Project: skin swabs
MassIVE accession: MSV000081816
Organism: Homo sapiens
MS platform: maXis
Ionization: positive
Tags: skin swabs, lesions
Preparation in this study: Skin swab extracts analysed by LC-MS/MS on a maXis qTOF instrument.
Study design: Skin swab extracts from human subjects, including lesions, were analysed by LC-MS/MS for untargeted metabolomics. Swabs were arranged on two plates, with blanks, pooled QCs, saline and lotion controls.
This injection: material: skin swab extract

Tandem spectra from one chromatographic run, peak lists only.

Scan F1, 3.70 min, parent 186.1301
99.0607 [13.8], 122.0684 [8.3], 131.0512 [12.5], 135.0875 [12.6], 145.1033 [27.5], 162.8744 [7.0], 163.1156 [95.7], 164.1211 [34.5], 181.1229 [27.4], 186.1313 [100.0]

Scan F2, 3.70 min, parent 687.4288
131.0688 [36.8], 133.0842 [29.3], 163.1058 [41.0], 177.1114 [30.8], 178.1146 [24.4], 185.0933 [31.6], 221.1495 [29.7], 228.1200 [67.3], 252.1146 [29.3], 301.1259 [25.2], 349.0248 [22.9], 389.6662 [22.9], 431.5099 [29.0], 437.9331 [24.1], 445.0232 [41.4], 458.9703 [19.5], 464.0318 [31.6], 469.2433 [20.3], 477.3116 [29.0], 495.7888 [32.7], 498.2948 [23.3], 505.2770 [25.2], 518.0994 [22.2], 571.3337 [19.9], 574.5560 [32.0], 640.3221 [20.3], 657.3941 [30.1], 678.9210 [24.8], 679.4187 [29.0], 681.4218 [24.1], 681.9459 [37.2], 685.2795 [31.2], 685.3467 [59.8], 685.3860 [34.2], 687.4214 [100.0]

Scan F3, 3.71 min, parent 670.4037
103.0366 [15.8], 117.0858 [15.6], 133.0847 [41.8], 147.0680 [22.1], 157.0849 [24.8], 161.1223 [27.5], 177.1112 [20.4], 212.0400 [20.4], 228.1291 [19.5], 243.1533 [16.3], 251.1577 [15.8], 265.1651 [23.8], 268.9948 [13.6], 302.8249 [19.5], 311.9560 [19.5], 326.2227 [35.5], 351.1506 [23.1], 353.2232 [16.3], 443.0631 [14.1], 478.2406 [13.4], 485.2128 [12.2], 488.2115 [13.4], 529.6109 [12.9], 552.0834 [18.7], 559.1995 [13.1], 564.9260 [12.2], 591.0369 [19.7], 596.9891 [13.6], 622.0292 [100.0], 622.3490 [13.1], 623.0363 [37.7], 625.0222 [22.9], 652.3168 [18.5], 661.9183 [16.5], 668.3501 [23.6], 670.3939 [14.6]

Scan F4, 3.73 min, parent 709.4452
89.0572 [30.5], 117.0923 [41.5], 131.0700 [23.4], 133.0830 [20.9], 147.0606 [31.2], 177.1132 [32.6], 193.0520 [42.6], 194.0556 [28.0], 237.0740 [22.0], 249.1607 [30.9], 277.0878 [36.5], 283.9698 [21.3], 285.0523 [24.5], 295.1731 [29.1], 325.1198 [24.5], 334.8701 [27.3], 335.1850 [24.5], 355.2555 [22.7], 393.2023 [26.6], 448.2050 [28.4], 491.9912 [34.7], 557.9887 [30.2], 576.3247 [26.6], 611.3610 [22.3], 618.0166 [22.7], 627.8889 [23.0], 646.0296 [23.8], 661.3268 [29.4], 681.3898 [27.0], 686.0192 [40.1], 692.3278 [23.0], 692.9305 [23.0], 701.4311 [83.0], 706.8665 [25.2], 707.4175 [28.4], 709.4522 [100.0]

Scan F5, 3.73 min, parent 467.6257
85.0635 [14.9], 89.0627 [57.1], 102.0666 [27.8], 103.0392 [55.0], 103.0667 [21.5], 113.0564 [16.7], 129.0924 [24.7], 133.0837 [66.9], 155.1021 [26.5], 177.1145 [100.0], 178.1261 [17.4], 199.1107 [15.9], 201.1100 [25.5], 203.1199 [26.5], 210.1113 [30.8], 215.1285 [38.9], 219.1223 [20.7], 221.1345 [19.7], 239.1505 [11.6], 259.1287 [14.9], 265.1645 [22.5], 288.1684 [18.4], 309.1876 [12.1], 395.0266 [14.1], 401.1927 [15.9], 417.2578 [11.1], 424.2299 [18.2], 433.2839 [11.1], 433.9396 [13.4], 435.2543 [13.6], 447.0446 [17.2], 463.9599 [11.4]

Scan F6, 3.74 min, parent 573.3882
89.0620 [100.0], 103.0778 [32.3], 133.0848 [29.0], 147.1024 [29.0], 157.1218 [23.8], 161.1125 [26.0], 170.0618 [33.1], 193.0744 [43.9], 207.1196 [33.8], 228.1303 [26.0], 235.1486 [28.6], 249.1658 [26.0], 251.1342 [36.1], 253.1723 [26.8], 275.1238 [37.5], 284.8962 [29.4], 293.1921 [40.1], 301.0699 [36.4], 306.1831 [29.7], 309.2191 [37.9], 351.2131 [29.7], 357.1660 [37.5], 364.2069 [37.2], 395.2700 [23.8], 396.2668 [23.8], 409.2720 [27.9], 410.2854 [37.2], 420.9719 [23.0], 423.7069 [30.5], 503.7429 [27.1], 509.2683 [24.9], 528.1733 [27.1], 556.2064 [41.6], 560.4720 [29.0], 571.8500 [36.4], 573.3943 [37.9]

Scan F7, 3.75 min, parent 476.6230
89.0609 [39.1], 102.0672 [9.2], 103.0388 [9.2], 118.0892 [11.6], 131.0717 [5.7], 133.0876 [76.4], 141.0736 [5.6], 155.0973 [14.6], 168.1025 [16.3], 175.1043 [9.2], 177.1143 [100.0], 186.0876 [7.9], 198.1264 [7.7], 199.1261 [8.3], 201.1162 [16.0], 221.1508 [13.6], 231.0777 [8.9], 247.1035 [11.5], 270.8377 [10.4], 310.1660 [5.1], 324.0678 [8.2], 342.2056 [10.2], 353.2127 [6.1], 361.1740 [9.0], 367.1854 [11.2], 371.2356 [7.3], 373.2218 [9.3], 386.0480 [6.8], 393.1395 [5.9], 407.1383 [5.2], 413.9920 [7.8], 415.2462 [17.5], 418.2230 [6.3], 418.7510 [5.6], 453.1529 [8.9], 469.5497 [4.6]

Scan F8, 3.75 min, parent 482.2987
80.0550 [36.2], 82.0286 [11.8], 87.0495 [18.6], 89.0635 [40.8], 101.0618 [13.9], 102.0672 [14.0], 103.0413 [17.1], 105.0548 [12.4], 109.0571 [14.2], 114.0910 [12.9], 124.0830 [12.7], 131.0709 [12.6], 133.0850 [100.0], 139.0871 [15.5], 146.0933 [29.8], 155.1037 [22.9], 166.0965 [13.4], 168.1041 [16.4], 173.0762 [25.1], 175.0979 [21.6], 177.1120 [72.7], 221.1371 [14.5], 232.1338 [23.2], 237.1393 [18.8], 265.1642 [17.9], 286.1827 [18.6], 301.0320 [11.1], 301.8450 [18.9], 309.1972 [17.6], 321.1385 [17.7], 353.2164 [26.1], 362.2134 [12.4], 363.1625 [12.4], 370.2500 [13.0], 393.2156 [11.8], 480.3633 [10.8]

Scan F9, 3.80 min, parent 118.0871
93.8381 [2.3], 118.0873 [100.0]

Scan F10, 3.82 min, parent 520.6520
89.0626 [47.8], 89.9174 [9.5], 91.0802 [9.1], 103.0443 [23.7], 133.0847 [100.0], 155.1033 [14.5], 157.0882 [11.7], 159.1030 [9.0], 175.0939 [14.4], 177.1122 [69.8], 181.1234 [10.9], 199.1255 [15.8], 211.0677 [11.9], 214.9931 [13.5], 219.1307 [13.4], 221.1352 [20.7], 226.1140 [13.0], 228.1210 [31.6], 246.0188 [12.4], 281.1284 [9.5], 326.1166 [8.5], 328.2068 [9.3], 348.0838 [9.1], 373.7160 [15.2], 388.2310 [9.3], 428.1956 [12.1], 437.3105 [16.3], 459.2617 [9.6], 460.3332 [12.9], 476.0869 [9.9], 479.2457 [9.6], 479.9720 [10.6], 481.0931 [9.6], 482.1518 [8.6]

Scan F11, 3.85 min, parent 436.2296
89.0591 [67.2], 133.0875 [100.0], 149.0312 [32.2], 161.0403 [25.1], 177.1095 [28.0], 178.1293 [25.7], 179.1164 [20.1], 183.0464 [19.5], 189.0413 [13.3], 193.0517 [78.8], 194.0574 [22.3], 201.1073 [18.9], 219.0659 [17.8], 228.1278 [23.4], 229.1759 [23.4], 235.1260 [23.7], 237.0739 [44.1], 238.0766 [17.2], 247.1749 [14.7], 277.1647 [18.9], 284.1825 [18.1], 293.0655 [18.6], 299.0915 [11.9], 301.2563 [20.3], 309.1932 [27.7], 325.6741 [27.7], 337.2007 [16.9], 353.2443 [29.1], 365.1485 [28.5], 369.1312 [28.8], 370.1545 [17.2], 375.2830 [13.3], 396.1641 [20.9], 416.0511 [25.4], 416.2412 [8.2], 419.2265 [15.3]

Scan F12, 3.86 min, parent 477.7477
87.0443 [7.7], 89.0617 [4.9], 115.0768 [4.2], 149.0222 [9.9], 160.0484 [6.6], 166.0929 [5.4], 177.1220 [7.2], 192.9414 [4.2], 193.0496 [100.0], 194.0512 [5.9], 210.1165 [8.3], 237.0786 [16.3], 237.1197 [3.4], 238.0778 [4.7], 268.1590 [3.8], 271.1155 [3.8], 287.9086 [5.1], 298.2305 [6.5], 301.1675 [3.5], 325.1249 [11.3], 340.2122 [5.0], 350.0025 [3.5], 350.1667 [3.7], 366.0073 [3.4], 375.2192 [4.0], 399.0417 [4.9], 401.8928 [4.5], 413.1924 [5.0], 419.2050 [4.2], 438.2284 [6.2], 460.2168 [3.6], 467.2635 [7.7], 469.2307 [9.4], 471.7886 [5.3], 475.7727 [6.6], 476.2441 [3.4]

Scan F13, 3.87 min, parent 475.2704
89.0627 [6.8], 103.0194 [7.9], 133.0893 [4.1], 149.0248 [12.6], 157.0840 [3.6], 177.1104 [9.1], 193.0515 [100.0], 193.0844 [9.8], 195.1118 [3.3], 199.1287 [7.0], 237.0760 [29.9], 238.0753 [9.6], 263.0984 [4.7], 273.1578 [5.8], 289.9096 [3.3], 304.1717 [6.7], 307.1348 [3.6], 324.8527 [3.7], 325.1546 [6.0], 335.0425 [3.2], 354.2216 [4.0], 365.1178 [4.9], 423.1730 [3.3], 438.1824 [4.3], 438.7313 [4.8], 456.3317 [4.3], 466.7655 [4.4], 467.2579 [6.2], 469.2253 [7.5]

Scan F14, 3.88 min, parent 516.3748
89.0575 [7.1], 101.0588 [8.8], 117.0963 [9.6], 132.9604 [6.9], 147.1083 [9.0], 153.0269 [7.3], 161.1130 [5.1], 175.0969 [6.6], 177.1145 [9.9], 191.1300 [7.0], 192.0413 [5.6], 203.1352 [6.1], 219.1601 [15.5], 220.1457 [7.6], 221.1406 [7.0], 231.0858 [5.1], 249.1637 [5.8], 268.8379 [6.8], 268.9376 [6.6], 294.1825 [7.3], 306.2114 [5.7], 307.2183 [10.9], 319.0954 [6.9], 335.2374 [6.7], 385.2237 [6.4], 428.2357 [8.6], 442.2968 [5.1], 452.2636 [6.0], 469.9710 [7.1], 483.2025 [6.7], 499.3473 [42.1], 501.3540 [5.6], 513.6035 [5.6], 513.7697 [6.1], 514.3534 [11.5], 516.3711 [100.0]

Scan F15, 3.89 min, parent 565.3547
89.0618 [17.9], 95.0483 [5.5], 103.0419 [10.6], 133.0883 [28.9], 161.1162 [5.1], 163.0798 [4.7], 173.0773 [5.6], 177.1106 [27.8], 179.1197 [6.1], 184.9497 [5.8], 201.1124 [5.1], 217.1105 [7.1], 219.1241 [6.7], 224.9718 [4.9], 228.1144 [4.4], 239.1463 [4.3], 241.1302 [5.1], 243.1576 [10.6], 244.1490 [5.4], 256.0291 [4.8], 287.1508 [4.3], 292.9106 [6.0], 309.2151 [6.3], 310.1975 [6.3], 321.1948 [4.1], 327.2010 [7.8], 353.2152 [4.7], 359.1850 [4.8], 360.9391 [6.8], 415.2437 [5.4], 444.2505 [4.8], 469.1706 [5.6], 537.2559 [5.5], 562.4417 [4.3], 563.3113 [8.1], 565.3531 [100.0]

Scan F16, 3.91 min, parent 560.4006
87.0431 [7.0], 103.0406 [9.2], 103.0794 [12.0], 147.0994 [16.0], 161.1189 [10.6], 173.0814 [10.5], 193.0528 [10.0], 205.1462 [17.5], 233.1178 [8.4], 285.1991 [10.0], 315.0666 [8.7], 326.0706 [7.5], 337.1020 [10.7], 342.2007 [9.0], 349.1556 [10.2], 370.1398 [13.0], 371.1006 [9.2], 387.0744 [7.2], 389.1925 [10.9], 414.0554 [14.6], 417.2076 [9.8], 436.9850 [7.2], 457.2226 [11.6], 469.7036 [9.3], 470.6734 [11.9], 474.7418 [10.7], 475.0172 [9.2], 478.7176 [8.6], 486.3453 [13.2], 522.2145 [7.3], 543.3805 [18.3], 544.3898 [11.8], 554.3116 [7.7], 554.7833 [11.0], 558.3890 [7.8], 560.4036 [100.0]

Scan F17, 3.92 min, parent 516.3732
87.0470 [8.8], 103.0755 [8.1], 131.0722 [6.4], 134.0911 [8.1], 147.1035 [22.5], 150.0229 [6.2], 158.9987 [10.1], 159.1027 [8.0], 177.1108 [22.1], 193.0484 [100.0], 194.0516 [6.2], 205.1465 [12.4], 219.0989 [7.2], 219.1586 [6.7], 225.1235 [6.9], 233.1423 [6.5], 237.0774 [37.9], 240.0994 [7.6], 243.1587 [6.2], 247.0909 [7.1], 263.1018 [7.0], 277.2006 [7.6], 297.1647 [6.6], 309.1901 [7.9], 323.1594 [8.7], 325.6858 [11.2], 343.1429 [6.4], 437.2611 [6.8], 442.0367 [7.4], 450.9798 [6.1], 499.3403 [19.4], 502.2767 [6.3], 507.2195 [6.0], 511.2758 [7.2], 514.3235 [6.9], 516.3729 [26.0]

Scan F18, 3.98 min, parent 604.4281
89.0641 [20.5], 129.0960 [25.7], 133.0965 [18.8], 147.1015 [19.7], 161.1915 [19.0], 177.1201 [14.6], 195.1092 [18.0], 205.1436 [11.9], 206.1313 [19.3], 221.1370 [13.4], 263.1795 [18.8], 270.1375 [14.9], 277.1577 [15.3], 319.9700 [11.3], 330.1820 [18.6], 331.1089 [17.2], 350.1913 [14.9], 378.2029 [13.8], 384.2273 [15.1], 413.2736 [14.6], 416.1611 [12.8], 422.0423 [14.6], 439.2567 [11.9], 441.2719 [11.3], 452.0223 [12.1], 472.2282 [11.7], 515.3370 [17.6], 521.7540 [14.6], 521.8036 [14.6], 549.2682 [11.3], 572.2310 [12.6], 584.9415 [18.6], 585.3613 [12.3], 587.4061 [20.9], 602.4172 [55.0], 604.4260 [100.0]

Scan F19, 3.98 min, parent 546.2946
87.0417 [7.1], 133.0851 [28.7], 133.1191 [7.3], 135.1040 [10.4], 147.0638 [6.5], 149.0260 [15.4], 155.1028 [16.7], 177.1120 [9.6], 178.1147 [6.3], 191.1289 [6.6], 191.8608 [5.3], 192.1974 [6.1], 193.0501 [100.0], 194.0470 [11.1], 195.0569 [7.7], 205.1369 [6.5], 219.0634 [6.5], 219.0924 [11.8], 221.1332 [11.2], 230.9109 [6.6], 232.1260 [6.1], 237.0744 [49.1], 238.0881 [5.7], 255.0530 [6.0], 281.0961 [20.0], 302.6895 [8.0], 328.1405 [6.9], 340.2491 [7.7], 351.1925 [6.2], 353.2192 [6.9], 369.1529 [7.1], 394.2638 [5.5], 397.2412 [6.1], 436.0143 [8.2], 482.2527 [7.3], 544.3162 [5.8]

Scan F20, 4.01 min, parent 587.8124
129.0574 [7.3], 130.0884 [6.0], 133.0829 [20.1], 149.0226 [16.2], 177.1154 [7.5], 193.0498 [100.0], 194.0526 [21.5], 218.0886 [4.9], 233.0695 [6.2], 237.0762 [52.9], 238.0807 [6.4], 239.9199 [4.9], 276.1537 [6.8], 281.1041 [7.7], 306.1385 [8.8], 307.1138 [6.1], 310.0856 [5.1], 325.1611 [4.9], 367.1438 [4.9], 394.6880 [4.8], 413.7233 [5.3], 433.1445 [8.3], 438.2251 [5.4], 485.1021 [6.8], 544.9116 [5.2], 576.8194 [5.6], 577.3326 [5.2], 577.8317 [4.9], 578.3370 [4.9], 579.2969 [23.9], 585.3309 [20.5], 585.8282 [7.8], 587.8098 [30.2]

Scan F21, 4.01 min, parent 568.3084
89.0610 [40.9], 113.0609 [7.1], 131.0679 [11.5], 133.0857 [43.7], 161.1122 [5.6], 162.0191 [6.5], 177.1123 [15.5], 191.0722 [6.3], 193.0498 [100.0], 194.0553 [18.7], 219.1214 [14.3], 221.1339 [7.9], 237.0754 [83.3], 238.0785 [6.6], 263.0919 [8.2], 270.1148 [9.6], 277.0914 [5.9], 281.1114 [9.6], 295.1960 [6.1], 312.0544 [5.6], 325.1296 [5.5], 326.1238 [6.1], 348.1776 [6.1], 363.1151 [8.6], 384.2406 [9.4], 391.2043 [6.7], 413.1784 [11.6], 427.2147 [7.8], 437.2758 [7.2], 524.7200 [6.2], 525.9698 [6.0], 531.2605 [5.8], 565.3726 [6.1], 565.4130 [7.7], 566.3604 [5.8], 566.7925 [6.7]

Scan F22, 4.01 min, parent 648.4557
101.0587 [11.1], 103.0729 [12.9], 133.0856 [24.5], 145.0478 [10.1], 159.0998 [10.7], 161.0828 [14.3], 166.0691 [12.7], 177.1172 [13.0], 193.0657 [10.6], 193.1436 [10.6], 195.1273 [14.3], 226.1272 [12.2], 228.1183 [10.0], 252.1653 [13.5], 253.1629 [11.6], 254.2504 [11.6], 255.1859 [10.6], 263.1376 [14.0], 273.8909 [11.4], 278.1968 [10.4], 300.1759 [10.3], 308.2160 [12.3], 394.2590 [10.6], 424.1651 [12.7], 439.2965 [11.1], 470.9868 [14.8], 471.3165 [10.6], 552.3867 [10.4], 569.3082 [12.9], 579.0798 [11.4], 628.3044 [10.1], 631.4138 [17.7], 646.3457 [12.4], 646.3948 [18.1], 646.4262 [17.1], 648.4470 [100.0]

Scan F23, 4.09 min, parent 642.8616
87.0457 [11.9], 131.0707 [19.4], 133.0863 [13.6], 134.0773 [11.1], 149.0210 [11.0], 151.0974 [13.3], 165.0971 [11.0], 176.0983 [10.5], 177.1201 [12.3], 193.0506 [100.0], 193.1019 [10.7], 209.1160 [10.8], 232.1278 [16.5], 237.0757 [59.6], 281.1048 [12.1], 289.0812 [15.0], 299.1870 [15.8], 325.1300 [21.9], 331.2016 [11.0], 349.0663 [11.2], 369.1451 [10.8], 388.1967 [11.0], 405.1220 [14.0], 413.1766 [13.2], 480.8030 [13.0], 501.2299 [12.6], 519.2601 [12.6], 571.9064 [10.8], 610.3159 [11.2], 620.3090 [13.6], 620.6721 [14.8], 633.8638 [12.5], 639.8272 [19.4], 640.3322 [18.2], 640.4831 [10.8], 642.8651 [15.5]

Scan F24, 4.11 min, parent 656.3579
87.0438 [10.8], 101.0060 [10.1], 102.0652 [14.9], 113.0619 [11.9], 117.0921 [11.1], 133.0893 [10.0], 147.1009 [11.1], 171.1077 [8.5], 177.1106 [30.3], 178.1110 [9.2], 189.0384 [10.7], 189.0899 [10.1], 193.0486 [100.0], 194.0559 [13.5], 199.1289 [8.7], 229.1132 [15.1], 233.0707 [8.8], 237.0752 [47.2], 265.0881 [11.5], 268.1364 [11.1], 281.1028 [37.1], 309.1952 [13.3], 326.1280 [9.3], 355.1234 [9.1], 369.1661 [11.5], 370.2962 [9.5], 387.1776 [10.7], 445.2521 [8.8], 493.7621 [13.2], 552.7270 [10.8], 589.2815 [11.3], 617.3779 [13.6], 630.7204 [13.1], 639.4283 [11.5], 653.4109 [10.9], 653.8429 [41.2]

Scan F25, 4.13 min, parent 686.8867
87.0425 [17.7], 133.0893 [43.6], 177.1141 [48.2], 193.0477 [87.5], 194.0537 [42.3], 197.1207 [26.1], 219.1262 [24.9], 220.0650 [28.0], 231.1537 [18.7], 237.0734 [100.0], 306.1393 [29.5], 325.1323 [39.0], 331.1456 [25.9], 339.7176 [29.0], 342.1921 [19.7], 348.1964 [24.6], 359.1799 [16.7], 369.1534 [24.4], 412.2635 [16.9], 469.2946 [20.0], 590.8112 [22.8], 612.3926 [22.6], 616.5942 [21.8], 639.3337 [17.9], 653.8041 [24.9], 655.6794 [15.9], 667.3944 [27.7], 678.8914 [28.7], 679.3904 [28.2], 683.3742 [14.6], 684.3735 [27.4], 684.4550 [15.9], 684.5003 [27.4], 685.2453 [18.2], 685.3425 [32.6], 686.8925 [30.2]

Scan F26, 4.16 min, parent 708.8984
89.0607 [74.7], 133.0892 [83.1], 173.1186 [35.5], 193.0491 [100.0], 196.9634 [36.0], 205.1031 [26.2], 207.1205 [36.0], 219.0758 [46.7], 264.7653 [49.8], 274.8588 [21.8], 281.1031 [33.3], 282.7020 [21.3], 308.2239 [23.1], 354.2797 [32.0], 358.1443 [31.6], 367.1379 [25.8], 398.2308 [28.9], 403.0447 [29.3], 403.0947 [32.4], 436.2451 [28.0], 438.0567 [25.3], 446.1902 [25.3], 455.7880 [28.0], 459.7486 [33.8], 468.8976 [32.4], 471.0053 [30.7], 483.2915 [26.2], 499.0336 [32.9], 530.4761 [41.3], 551.0412 [28.0], 585.2415 [25.3], 651.4047 [23.1], 661.5601 [33.8], 699.9105 [21.8], 706.4830 [46.2], 707.3572 [23.1]

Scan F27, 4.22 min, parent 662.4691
89.0669 [15.0], 98.9172 [8.5], 103.0404 [12.8], 103.0797 [12.1], 117.0935 [8.5], 133.0881 [22.8], 147.0672 [9.4], 148.1103 [8.5], 177.1093 [10.4], 191.0945 [7.6], 193.0487 [9.2], 204.1206 [11.5], 227.0704 [11.1], 227.0864 [10.4], 233.0781 [12.7], 249.1550 [10.1], 255.1708 [8.0], 279.1433 [7.8], 281.1926 [9.7], 309.1916 [7.8], 333.2132 [9.8], 338.8954 [8.6], 344.2369 [8.0], 414.2015 [8.1], 495.7976 [9.4], 536.1276 [8.5], 605.3987 [8.1], 612.0115 [7.9], 618.3623 [7.8], 633.3181 [8.5], 646.4748 [8.5], 652.4266 [8.5], 657.8875 [11.3], 660.4320 [13.6], 660.7333 [12.0], 662.4685 [100.0]

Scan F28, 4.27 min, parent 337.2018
99.0796 [40.8], 124.1175 [23.1], 130.0747 [38.8], 131.0896 [29.6], 137.0956 [45.8], 161.1320 [34.6], 167.0195 [39.2], 173.1309 [28.1], 176.1222 [26.1], 177.1229 [29.6], 193.9815 [21.9], 211.1772 [20.8], 213.1724 [32.3], 221.1150 [24.2], 243.1259 [22.3], 245.1858 [22.3], 249.1746 [32.7], 251.0320 [26.1], 255.0219 [35.8], 271.2070 [54.6], 273.1898 [67.7], 277.1825 [99.6], 278.1822 [35.8], 289.2227 [53.9], 293.1041 [37.7], 296.1525 [31.5], 301.0625 [26.5], 303.1939 [29.2], 317.2127 [27.7], 318.2081 [24.2], 319.2266 [100.0], 320.2357 [24.2], 321.1643 [23.5], 321.2075 [44.6], 335.2085 [28.1], 337.2065 [33.1]

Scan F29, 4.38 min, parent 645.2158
89.0605 [14.6], 95.0510 [6.7], 103.0407 [8.5], 117.0913 [5.1], 133.0840 [16.1], 151.0923 [5.9], 154.0657 [8.8], 161.1168 [9.3], 177.1122 [14.5], 178.1138 [4.4], 189.1038 [6.1], 193.0496 [6.7], 201.1111 [4.4], 207.1212 [4.5], 221.1382 [7.1], 229.0840 [5.2], 237.0641 [4.2], 237.1048 [4.5], 237.1494 [4.4], 261.1088 [4.4], 265.1696 [4.6], 325.1362 [4.3], 340.7017 [7.1], 343.1653 [4.4], 372.1774 [7.1], 385.0844 [6.1], 394.1858 [7.0], 406.7647 [6.5], 442.0365 [4.5], 509.2236 [4.2], 526.7887 [5.5], 536.9375 [4.7], 565.3286 [5.7], 607.0998 [5.2], 642.2639 [4.3], 645.2166 [100.0]

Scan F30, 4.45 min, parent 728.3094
90.0621 [12.9], 133.0821 [12.8], 161.1169 [19.1], 169.0289 [17.3], 177.1161 [11.1], 187.0778 [13.1], 190.1210 [17.3], 193.0476 [12.2], 221.1442 [13.8], 226.1075 [13.2], 237.0787 [18.4], 308.1502 [11.4], 309.1890 [14.9], 347.1669 [12.1], 371.1426 [14.9], 375.2137 [18.7], 385.0875 [30.1], 386.0908 [23.9], 416.7119 [14.9], 429.1149 [10.3], 430.1290 [13.8], 473.1379 [23.4], 513.0914 [12.1], 513.1172 [12.5], 517.1735 [10.5], 543.1354 [12.4], 547.6293 [15.3], 612.0364 [13.8], 621.0146 [11.1], 691.0450 [13.2], 709.0686 [11.1], 711.2736 [12.8], 712.2969 [13.9], 725.3843 [11.1], 725.4645 [100.0], 726.4602 [39.7]

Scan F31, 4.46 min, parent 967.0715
184.1000 [6.8], 228.1214 [6.9], 238.7703 [7.2], 255.1232 [8.3], 275.1149 [7.3], 307.0715 [10.4], 330.1714 [6.3], 375.2137 [11.4], 397.1898 [6.2], 413.9415 [7.0], 429.1106 [8.2], 433.9407 [8.3], 453.9496 [14.1], 473.7719 [8.0], 474.2310 [8.5], 503.2052 [8.8], 520.8447 [7.3], 526.9968 [6.3], 551.2843 [9.4], 569.2549 [6.3], 585.1793 [7.6], 591.9919 [10.4], 623.3819 [6.2], 659.0765 [6.7], 666.0256 [7.8], 675.9949 [9.3], 678.9882 [6.7], 723.4116 [10.6], 725.1548 [9.6], 744.1863 [7.1], 784.3376 [6.9], 844.0900 [9.0], 857.5617 [6.1], 922.0027 [100.0], 923.0018 [33.9], 923.1876 [9.5]

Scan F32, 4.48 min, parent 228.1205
115.8952 [58.8], 163.9370 [61.0], 168.1372 [61.8], 177.0312 [44.9], 187.1175 [35.3], 193.1564 [100.0], 201.9746 [50.7], 207.0885 [60.3], 209.1524 [61.8], 223.9908 [55.1], 226.1006 [67.7]

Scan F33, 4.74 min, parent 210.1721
84.9629 [24.5], 96.9748 [38.6], 100.0993 [100.0], 131.0219 [7.7], 143.0906 [29.6], 151.1078 [22.7], 159.1267 [48.1], 165.1398 [42.5], 180.0145 [4.7], 181.1006 [21.9], 193.1621 [26.2], 203.1625 [7.7]

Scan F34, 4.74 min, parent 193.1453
82.0679 [38.4], 83.0754 [100.0], 84.0814 [83.2], 100.0767 [18.4], 134.0845 [13.3], 138.1315 [30.9], 149.0158 [10.3]

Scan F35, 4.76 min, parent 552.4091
89.0626 [9.3], 110.0384 [9.0], 124.0844 [7.0], 146.0761 [5.8], 175.0716 [5.8], 177.1100 [5.4], 189.0711 [5.8], 203.1273 [6.5], 207.0444 [5.7], 226.2174 [6.6], 232.1272 [7.0], 239.1429 [5.6], 254.2186 [9.8], 270.2402 [20.5], 274.2699 [7.5], 284.1367 [6.9], 307.1400 [5.2], 338.0202 [5.2], 338.2279 [8.4], 343.9687 [5.2], 345.2159 [7.5], 359.2272 [17.1], 365.0422 [6.4], 371.2228 [7.0], 384.2299 [6.3], 385.0894 [13.6], 394.1963 [5.1], 402.1631 [7.0], 403.1699 [5.7], 471.1438 [5.2], 494.4211 [5.2], 515.7743 [5.4], 526.9384 [5.2], 531.3271 [5.1], 550.3905 [5.6], 552.4111 [100.0]

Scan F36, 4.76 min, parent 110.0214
87.0036 [50.8], 110.0233 [100.0]

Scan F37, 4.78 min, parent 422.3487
113.0830 [6.1], 148.0778 [4.3], 176.1293 [6.0], 191.1274 [4.3], 198.0333 [5.9], 209.1207 [4.3], 230.0870 [4.3], 234.1654 [2.7], 247.0737 [3.3], 271.1293 [6.2], 271.8710 [1.7], 275.0122 [4.5], 286.2712 [1.2], 289.1106 [4.9], 290.2601 [3.7], 295.1369 [4.4], 300.1572 [1.9], 330.3052 [14.1], 331.3013 [4.7], 344.1010 [4.7], 361.2213 [7.4], 374.3223 [2.5], 375.3354 [4.7], 377.1362 [3.3], 384.2885 [4.0], 402.2939 [6.6], 406.3307 [5.3], 418.2595 [3.2], 420.1950 [2.3], 420.3311 [21.5], 420.3649 [22.4], 422.3447 [100.0]

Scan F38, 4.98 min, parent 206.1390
76.0769 [53.3], 103.0792 [43.2], 170.1184 [44.4], 188.1306 [100.0]

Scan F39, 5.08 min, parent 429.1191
149.0332 [2.9], 161.1302 [2.7], 177.0429 [4.0], 193.0460 [10.1], 195.1223 [2.6], 196.0783 [3.1], 207.1266 [1.3], 224.1313 [2.9], 225.0577 [2.3], 228.1095 [4.6], 235.9164 [2.4], 236.2040 [2.4], 237.0741 [4.4], 238.0766 [2.7], 281.0936 [4.0], 283.1735 [3.5], 297.0396 [6.1], 298.1075 [4.0], 313.0680 [2.6], 314.0880 [3.4], 341.0613 [14.9], 342.0638 [7.1], 343.0668 [3.6], 349.0576 [2.4], 359.0794 [7.5], 368.1353 [3.1], 372.2788 [4.4], 382.1992 [4.4], 384.1223 [3.1], 385.0911 [29.0], 386.0917 [9.3], 389.7472 [1.6], 391.1685 [4.8], 410.1875 [2.8], 426.1530 [1.6], 429.1171 [100.0]

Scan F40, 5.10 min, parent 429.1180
87.0468 [14.9], 97.0999 [10.9], 133.0833 [7.1], 145.1013 [7.3], 147.1096 [9.9], 193.9045 [15.1], 205.1187 [7.5], 220.0716 [8.1], 228.1238 [8.9], 249.0317 [14.8], 269.0399 [10.9], 279.1964 [8.8], 283.1790 [10.4], 284.1668 [10.2], 305.1622 [7.0], 322.2109 [11.7], 325.1852 [6.8], 339.9987 [12.8], 341.0664 [29.4], 342.0647 [15.4], 349.0981 [11.0], 350.1224 [11.9], 369.1836 [9.7], 384.1091 [7.5], 384.2283 [9.6], 385.0985 [39.5], 386.1003 [19.3], 387.0993 [10.6], 389.1077 [12.0], 389.1556 [10.1], 389.1921 [11.7], 391.1256 [11.4], 395.0464 [7.0], 408.2457 [8.3], 411.2939 [16.1], 429.1153 [100.0]
